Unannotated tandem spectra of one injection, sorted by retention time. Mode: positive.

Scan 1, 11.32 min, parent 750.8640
x <- c(447.293, 417.267, 438.291, 117.095, 446.289, 679.464, 737.503, 563.375, 505.337, 467.311, 504.328, 496.333, 621.415, 405.250)
rel_int <- c(100, 97, 95, 92, 89, 86, 79, 78, 78, 78, 76, 75, 67, 66)

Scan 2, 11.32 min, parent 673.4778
x <- c(117.097, 108.091, 505.331, 175.136, 563.375, 99.085, 447.292, 115.080, 621.416, 233.178, 157.126, 389.254, 87.050, 448.301)
rel_int <- c(100, 68, 63, 60, 54, 54, 53, 50, 48, 48, 40, 40, 34, 26)

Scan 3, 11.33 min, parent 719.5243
x <- c(117.095, 716.490, 175.136, 447.295, 489.322, 505.335, 438.289, 621.420, 607.406, 409.270, 679.458, 467.810, 233.177, 431.283)
rel_int <- c(100, 96, 80, 79, 72, 67, 66, 66, 66, 58, 58, 56, 55, 53)

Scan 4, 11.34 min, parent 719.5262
x <- c(117.096, 505.339, 409.272, 716.498, 460.303, 679.460, 431.283, 438.292, 433.278, 175.136, 489.327, 665.444, 563.378, 447.299)
rel_int <- c(100, 70, 70, 69, 69, 69, 63, 61, 60, 60, 59, 58, 58, 55)

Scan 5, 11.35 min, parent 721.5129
x <- c(438.293, 117.097, 447.296, 431.284, 467.313, 460.304, 496.333, 491.321, 489.325, 402.263, 409.267, 380.250, 389.254, 563.378)
rel_int <- c(100, 93, 89, 88, 81, 78, 68, 67, 66, 65, 64, 61, 59, 58)

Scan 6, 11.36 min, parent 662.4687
x <- c(117.096, 133.091, 175.138, 381.242, 577.372, 439.284, 659.943, 660.190, 177.118, 584.389, 519.338, 505.331, 432.271, 555.364)
rel_int <- c(100, 94, 93, 87, 86, 77, 75, 73, 68, 68, 65, 65, 62, 61)

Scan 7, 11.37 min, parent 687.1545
x <- c(447.297, 679.466, 621.424, 409.272, 389.256, 505.339, 438.294, 496.334, 563.381, 467.314, 380.251, 117.097, 175.139, 438.794)
rel_int <- c(100, 98, 94, 93, 93, 89, 86, 81, 80, 80, 70, 62, 49, 47)

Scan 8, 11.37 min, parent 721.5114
x <- c(721.501, 438.293, 447.296, 117.097, 402.264, 496.334, 489.325, 621.423, 433.281, 409.272, 665.451, 431.285, 467.313, 389.259)
rel_int <- c(100, 10, 10, 10, 9, 8, 8, 8, 8, 7, 7, 7, 7, 7)

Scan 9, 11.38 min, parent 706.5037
x <- c(687.144, 686.807, 687.476, 409.272, 447.298, 438.294, 389.257, 703.485, 679.464, 621.423, 703.230, 505.341, 467.314, 563.383)
rel_int <- c(100, 91, 44, 43, 42, 40, 40, 40, 37, 36, 34, 32, 32, 31)

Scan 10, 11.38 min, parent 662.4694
x <- c(548.364, 482.323, 133.091, 475.305, 468.310, 512.336, 409.270, 175.137, 563.367, 446.290, 659.935, 541.357, 410.264, 490.317)
rel_int <- c(100, 96, 94, 89, 75, 72, 72, 64, 60, 59, 59, 58, 56, 54)

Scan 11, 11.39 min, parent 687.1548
x <- c(687.145, 447.298, 438.292, 679.464, 621.423, 467.312, 409.272, 505.340, 389.256, 563.382, 117.096, 496.335, 380.252, 496.836)
rel_int <- c(100, 10, 10, 9, 9, 9, 8, 8, 8, 7, 7, 6, 6, 5)

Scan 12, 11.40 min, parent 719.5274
x <- c(117.097, 447.298, 175.139, 505.340, 460.307, 489.328, 621.425, 467.314, 679.466, 409.273, 433.283, 665.448, 380.251, 563.380)
rel_int <- c(100, 90, 81, 79, 78, 74, 73, 69, 68, 64, 64, 64, 63, 63)

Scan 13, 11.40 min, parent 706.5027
x <- c(467.314, 505.339, 679.466, 389.256, 447.298, 409.271, 621.427, 438.294, 686.808, 117.096, 380.251, 525.357, 687.144, 496.337)
rel_int <- c(100, 97, 89, 82, 81, 81, 81, 80, 75, 72, 71, 67, 63, 61)

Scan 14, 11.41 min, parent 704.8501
x <- c(447.298, 679.464, 409.271, 389.256, 505.339, 621.422, 467.314, 701.820, 563.383, 117.097, 438.293, 496.335, 525.358, 380.254)
rel_int <- c(100, 92, 87, 85, 80, 78, 75, 73, 72, 68, 68, 64, 57, 54)

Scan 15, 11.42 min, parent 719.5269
x <- c(117.096, 433.280, 447.297, 679.463, 431.283, 409.272, 438.292, 489.326, 607.406, 665.445, 491.322, 467.312, 563.380, 505.338)
rel_int <- c(100, 69, 68, 67, 65, 65, 62, 61, 59, 58, 57, 57, 57, 57)

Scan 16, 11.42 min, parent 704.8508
x <- c(447.296, 505.338, 438.293, 679.464, 563.379, 389.255, 409.270, 467.314, 117.097, 496.336, 621.423, 525.355, 175.137, 233.179)
rel_int <- c(100, 95, 90, 84, 82, 81, 79, 72, 72, 67, 65, 51, 49, 44)

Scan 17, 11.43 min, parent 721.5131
x <- c(431.284, 460.304, 489.326, 438.291, 117.097, 447.295, 621.423, 409.272, 679.463, 389.254, 433.280, 518.347, 467.313, 491.324)
rel_int <- c(100, 94, 94, 86, 76, 74, 73, 73, 71, 68, 64, 64, 62, 61)

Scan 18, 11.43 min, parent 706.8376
x <- c(447.297, 438.293, 409.272, 467.313, 679.463, 496.334, 389.255, 621.421, 563.380, 505.338, 117.096, 525.353, 380.250, 554.376)
rel_int <- c(100, 93, 88, 85, 80, 79, 70, 66, 62, 60, 55, 51, 50, 49)

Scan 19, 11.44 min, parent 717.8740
x <- c(431.283, 460.307, 447.297, 438.294, 175.138, 117.096, 679.461, 496.333, 621.422, 489.325, 402.263, 505.338, 467.313, 389.252)
rel_int <- c(100, 92, 92, 84, 80, 78, 75, 71, 71, 70, 70, 70, 65, 65)

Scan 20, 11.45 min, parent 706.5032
x <- c(447.296, 438.290, 505.336, 679.464, 467.313, 409.270, 496.333, 621.421, 563.379, 389.252, 380.249, 525.353, 175.137, 467.815)
rel_int <- c(100, 95, 93, 89, 88, 85, 80, 78, 78, 68, 62, 62, 54, 51)

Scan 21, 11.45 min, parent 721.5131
x <- c(431.283, 447.296, 438.291, 467.312, 460.305, 489.323, 409.271, 117.096, 402.260, 505.336, 518.346, 433.280, 679.463, 380.250)
rel_int <- c(100, 99, 93, 93, 91, 91, 87, 82, 80, 80, 77, 75, 73, 72)

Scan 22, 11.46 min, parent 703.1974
x <- c(467.311, 409.270, 447.295, 438.293, 621.420, 679.463, 505.338, 496.333, 563.378, 389.255, 380.249, 525.355, 117.096, 175.138)
rel_int <- c(100, 93, 91, 87, 86, 85, 81, 77, 72, 69, 65, 56, 53, 50)

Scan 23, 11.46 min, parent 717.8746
x <- c(117.096, 431.283, 679.464, 447.295, 409.269, 460.304, 175.138, 489.324, 389.255, 467.309, 621.419, 433.281, 563.377, 665.447)
rel_int <- c(100, 82, 78, 76, 75, 75, 73, 70, 67, 65, 65, 65, 63, 62)

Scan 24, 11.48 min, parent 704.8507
x <- c(679.465, 447.295, 505.339, 621.422, 438.293, 563.379, 467.314, 409.271, 389.255, 496.335, 117.096, 525.355, 380.250, 175.138)
rel_int <- c(100, 98, 94, 92, 84, 84, 83, 77, 76, 73, 64, 53, 52, 49)

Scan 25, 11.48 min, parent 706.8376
x <- c(467.313, 438.292, 409.271, 447.296, 679.463, 496.335, 621.420, 505.338, 389.255, 563.380, 380.250, 525.356, 467.816, 117.096)
rel_int <- c(100, 99, 97, 95, 82, 75, 71, 69, 67, 65, 63, 61, 57, 55)

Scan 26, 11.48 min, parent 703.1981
x <- c(447.296, 467.313, 679.464, 505.338, 621.422, 438.291, 409.271, 496.333, 389.255, 563.380, 117.096, 380.250, 525.355, 467.815)
rel_int <- c(100, 99, 93, 90, 81, 81, 79, 78, 77, 67, 61, 59, 58, 49)

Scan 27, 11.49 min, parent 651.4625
x <- c(496.332, 117.095, 409.275, 648.432, 534.348, 621.419, 380.251, 467.315, 583.901, 431.275, 438.287, 467.816, 461.302, 649.432)
rel_int <- c(100, 81, 69, 65, 65, 62, 58, 58, 56, 53, 52, 51, 49, 48)

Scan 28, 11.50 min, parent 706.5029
x <- c(447.295, 438.291, 467.313, 679.464, 409.272, 496.333, 389.255, 621.421, 505.337, 563.379, 525.355, 380.250, 117.096, 467.814)
rel_int <- c(100, 94, 93, 92, 88, 84, 84, 82, 78, 69, 66, 64, 54, 53)

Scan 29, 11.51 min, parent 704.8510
x <- c(679.464, 447.294, 505.338, 621.422, 467.314, 563.379, 438.292, 409.272, 389.256, 496.332, 117.096, 525.354, 380.249, 175.138)
rel_int <- c(100, 95, 89, 85, 84, 82, 81, 81, 80, 75, 66, 57, 52, 48)

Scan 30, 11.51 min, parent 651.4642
x <- c(467.312, 117.097, 518.342, 525.350, 402.263, 475.313, 496.327, 505.330, 396.249, 621.413, 489.326, 534.347, 177.115, 133.092)
rel_int <- c(100, 97, 93, 85, 77, 73, 70, 66, 63, 60, 59, 58, 57, 56)

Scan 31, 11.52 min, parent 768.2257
x <- c(117.096, 175.138, 737.507, 475.310, 679.463, 417.269, 99.086, 621.424, 721.505, 233.179, 496.334, 504.329, 438.291, 157.127)
rel_int <- c(100, 91, 75, 69, 56, 55, 53, 52, 52, 52, 51, 51, 51, 50)

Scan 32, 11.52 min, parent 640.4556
x <- c(453.297, 540.362, 460.307, 438.291, 482.317, 395.251, 117.097, 497.324, 577.379, 505.333, 447.292, 504.329, 133.092, 432.277)
rel_int <- c(100, 94, 92, 86, 85, 82, 80, 80, 80, 77, 76, 73, 70, 68)

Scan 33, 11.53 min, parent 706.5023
x <- c(438.292, 679.464, 447.297, 467.313, 496.333, 505.338, 621.421, 409.270, 563.380, 389.254, 380.250, 525.354, 117.096, 467.814)
rel_int <- c(100, 98, 97, 86, 85, 83, 78, 76, 72, 66, 66, 63, 53, 50)

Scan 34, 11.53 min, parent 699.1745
x <- c(505.338, 447.295, 117.096, 563.380, 679.461, 621.420, 409.272, 175.137, 438.291, 389.254, 467.314, 496.333, 157.127, 380.251)
rel_int <- c(100, 97, 89, 88, 87, 82, 78, 73, 70, 69, 64, 59, 53, 52)

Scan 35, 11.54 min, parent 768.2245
x <- c(117.096, 446.287, 504.331, 475.306, 175.136, 447.291, 467.312, 637.418, 438.292, 737.508, 505.338, 405.249, 496.330, 504.835)
rel_int <- c(100, 89, 87, 81, 80, 77, 70, 66, 66, 65, 64, 64, 63, 62)

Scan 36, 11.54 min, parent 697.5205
x <- c(438.291, 467.313, 389.254, 447.296, 409.270, 117.096, 505.337, 175.138, 496.333, 621.421, 563.379, 679.466, 233.178, 380.252)
rel_int <- c(100, 97, 92, 91, 88, 84, 77, 76, 70, 62, 59, 56, 53, 53)

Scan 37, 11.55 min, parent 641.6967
x <- c(489.321, 525.354, 467.311, 447.283, 621.411, 525.865, 639.402, 547.866, 99.087, 453.292, 496.330, 569.885, 511.340, 117.095)
rel_int <- c(100, 82, 72, 70, 67, 65, 64, 60, 56, 56, 56, 54, 53, 53)

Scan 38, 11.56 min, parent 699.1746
x <- c(447.296, 505.338, 117.096, 563.379, 438.292, 679.464, 389.255, 621.421, 467.313, 409.271, 175.138, 496.335, 380.249, 186.129)
rel_int <- c(100, 85, 83, 80, 74, 72, 70, 67, 67, 63, 60, 46, 46, 43)

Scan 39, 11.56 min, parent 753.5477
x <- c(706.487, 706.821, 117.096, 706.154, 175.138, 424.278, 511.338, 482.320, 447.297, 467.311, 438.291, 621.427, 409.273, 453.295)
rel_int <- c(100, 74, 72, 70, 57, 54, 52, 51, 51, 47, 47, 46, 43, 42)

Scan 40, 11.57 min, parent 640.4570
x <- c(447.299, 438.291, 467.314, 409.270, 431.285, 496.336, 547.365, 395.257, 554.377, 438.793, 525.859, 460.297, 563.870, 526.347)
rel_int <- c(100, 100, 92, 87, 86, 78, 75, 69, 67, 59, 55, 53, 52, 51)

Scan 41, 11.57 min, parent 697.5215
x <- c(117.096, 438.294, 175.138, 447.296, 409.271, 505.335, 467.313, 233.179, 496.334, 389.255, 563.381, 525.358, 621.421, 467.815)
rel_int <- c(100, 91, 87, 82, 75, 74, 72, 64, 63, 56, 54, 48, 47, 44)

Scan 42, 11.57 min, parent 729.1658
x <- c(706.489, 706.154, 706.824, 707.157, 725.836, 707.490, 726.168, 725.501, 726.503, 707.824, 727.480, 711.220, 689.456)
rel_int <- c(100, 91, 59, 29, 14, 14, 13, 13, 5, 4, 3, 3, 3)

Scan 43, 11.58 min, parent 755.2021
x <- c(706.486, 117.096, 511.339, 706.154, 467.311, 438.292, 453.298, 482.316, 424.277, 419.266, 621.418, 679.462, 706.822, 540.358)
rel_int <- c(100, 96, 80, 79, 77, 75, 75, 72, 70, 69, 69, 68, 66, 66)

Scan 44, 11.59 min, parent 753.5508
x <- c(117.096, 706.822, 175.138, 706.155, 706.486, 737.501, 477.306, 482.318, 453.296, 467.313, 409.270, 233.179, 419.264, 380.252)
rel_int <- c(100, 95, 86, 83, 79, 77, 74, 67, 66, 66, 63, 63, 54, 54)

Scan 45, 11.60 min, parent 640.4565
x <- c(505.334, 467.312, 117.097, 460.309, 525.354, 438.288, 380.252, 447.282, 523.323, 525.858, 563.378, 554.875, 313.197, 389.253)
rel_int <- c(100, 86, 79, 75, 71, 70, 67, 64, 60, 60, 59, 56, 56, 55)

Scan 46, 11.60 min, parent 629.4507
x <- c(460.309, 525.357, 489.321, 431.281, 467.812, 496.333, 389.253, 547.367, 518.347, 158.968, 438.285, 627.421, 460.808, 438.797)
rel_int <- c(100, 99, 89, 81, 77, 77, 74, 68, 64, 62, 62, 59, 58, 55)

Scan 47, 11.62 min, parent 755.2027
x <- c(482.316, 737.503, 453.297, 117.097, 99.085, 438.291, 679.461, 424.277, 447.296, 511.340, 496.336, 706.486, 419.266, 540.356)
rel_int <- c(100, 99, 99, 97, 94, 90, 89, 86, 84, 83, 82, 81, 74, 72)

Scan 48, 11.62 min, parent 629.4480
x <- c(525.356, 438.289, 547.361, 117.093, 467.810, 380.251, 158.969, 541.345, 344.221, 431.283, 389.248, 489.312, 621.416, 626.416)
rel_int <- c(100, 94, 88, 80, 78, 78, 77, 73, 67, 67, 64, 63, 62, 62)

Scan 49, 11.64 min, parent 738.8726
x <- c(117.096, 496.336, 438.291, 409.271, 447.298, 431.283, 679.464, 175.137, 621.421, 489.320, 505.334, 467.311, 402.262, 157.127)
rel_int <- c(100, 90, 82, 79, 74, 73, 73, 71, 69, 69, 68, 61, 60, 59)

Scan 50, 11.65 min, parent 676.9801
x <- c(117.095, 526.345, 468.304, 490.313, 175.136, 460.304, 555.369, 410.262, 613.408, 505.344, 534.343, 87.051, 438.294, 439.281)
rel_int <- c(100, 96, 77, 70, 69, 65, 65, 60, 59, 57, 56, 56, 54, 52)

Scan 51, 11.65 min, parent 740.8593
x <- c(489.326, 409.272, 438.290, 737.499, 117.096, 679.460, 467.311, 431.284, 505.336, 525.357, 496.331, 447.293, 460.303, 433.281)
rel_int <- c(100, 100, 95, 91, 89, 83, 81, 78, 74, 73, 71, 70, 69, 69)

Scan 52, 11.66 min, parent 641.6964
x <- c(525.357, 496.330, 467.313, 438.289, 389.252, 409.273, 534.344, 117.096, 639.391, 177.116, 313.206, 407.228, 144.084, 467.812)
rel_int <- c(100, 99, 80, 76, 73, 64, 64, 63, 54, 53, 53, 51, 49, 48)

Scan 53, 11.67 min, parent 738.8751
x <- c(117.096, 431.281, 438.290, 679.461, 467.311, 175.138, 447.296, 460.305, 723.490, 489.324, 518.347, 389.255, 433.277, 563.374)
rel_int <- c(100, 92, 91, 87, 83, 76, 73, 69, 68, 66, 63, 62, 59, 58)

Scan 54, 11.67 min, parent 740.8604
x <- c(737.499, 438.290, 431.282, 460.303, 402.264, 496.333, 447.296, 518.343, 467.311, 117.096, 489.326, 433.279, 547.364, 563.377)
rel_int <- c(100, 90, 81, 79, 79, 77, 76, 74, 74, 71, 70, 67, 67, 66)

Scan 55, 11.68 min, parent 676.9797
x <- c(117.096, 467.310, 157.127, 439.282, 233.180, 562.365, 497.326, 563.376, 621.405, 526.348, 175.137, 555.364, 409.269, 482.321)
rel_int <- c(100, 70, 63, 63, 58, 58, 57, 56, 56, 56, 55, 54, 53, 53)

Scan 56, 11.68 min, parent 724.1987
x <- c(721.162, 706.155, 706.482, 721.495, 720.832, 447.295, 438.289, 117.096, 505.339, 389.253, 467.309, 679.462, 721.833, 621.418)
rel_int <- c(100, 70, 64, 60, 60, 56, 55, 52, 49, 44, 41, 39, 38, 37)

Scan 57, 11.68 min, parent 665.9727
x <- c(175.139, 226.956, 117.096, 663.696, 663.443, 533.351, 381.238, 417.265, 511.336, 410.263, 577.385, 621.403, 475.306, 554.374)
rel_int <- c(100, 80, 77, 75, 71, 70, 65, 64, 63, 60, 57, 56, 53, 52)

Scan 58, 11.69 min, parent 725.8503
x <- c(706.488, 505.339, 438.292, 706.149, 467.312, 380.249, 679.461, 496.333, 447.297, 409.272, 389.253, 621.423, 563.377, 467.814)
rel_int <- c(100, 96, 91, 82, 78, 74, 71, 68, 64, 63, 60, 59, 59, 58)

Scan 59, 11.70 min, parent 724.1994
x <- c(467.314, 438.292, 721.166, 447.298, 496.333, 389.255, 117.096, 505.339, 621.420, 679.461, 409.269, 721.498, 706.149, 380.251)
rel_int <- c(100, 97, 93, 92, 91, 81, 79, 77, 74, 71, 69, 68, 67, 66)

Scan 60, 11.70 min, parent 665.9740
x <- c(115.080, 663.448, 467.311, 226.955, 446.284, 663.690, 663.945, 117.093, 475.308, 504.328, 562.370, 87.050, 133.090, 424.274)
rel_int <- c(100, 100, 99, 98, 89, 87, 84, 81, 81, 79, 76, 76, 73, 73)

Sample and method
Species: Mus musculus
Instrument: impact
Preparation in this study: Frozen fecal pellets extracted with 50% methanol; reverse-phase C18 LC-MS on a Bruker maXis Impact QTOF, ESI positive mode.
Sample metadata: latitude and longitude as deposited: 32.84 N, 117.26 W; health: Chagas disease (infected); treatment: Trypanosoma cruzi infection (CL+Luc); extract: 50% methanol; material: feces; time: day 64 post-infection; method: LC-MS C18 positive ESI, maXis Impact; infection phase: post
Tags: Chagas, fecal, Trypanosoma cruzi
Accession: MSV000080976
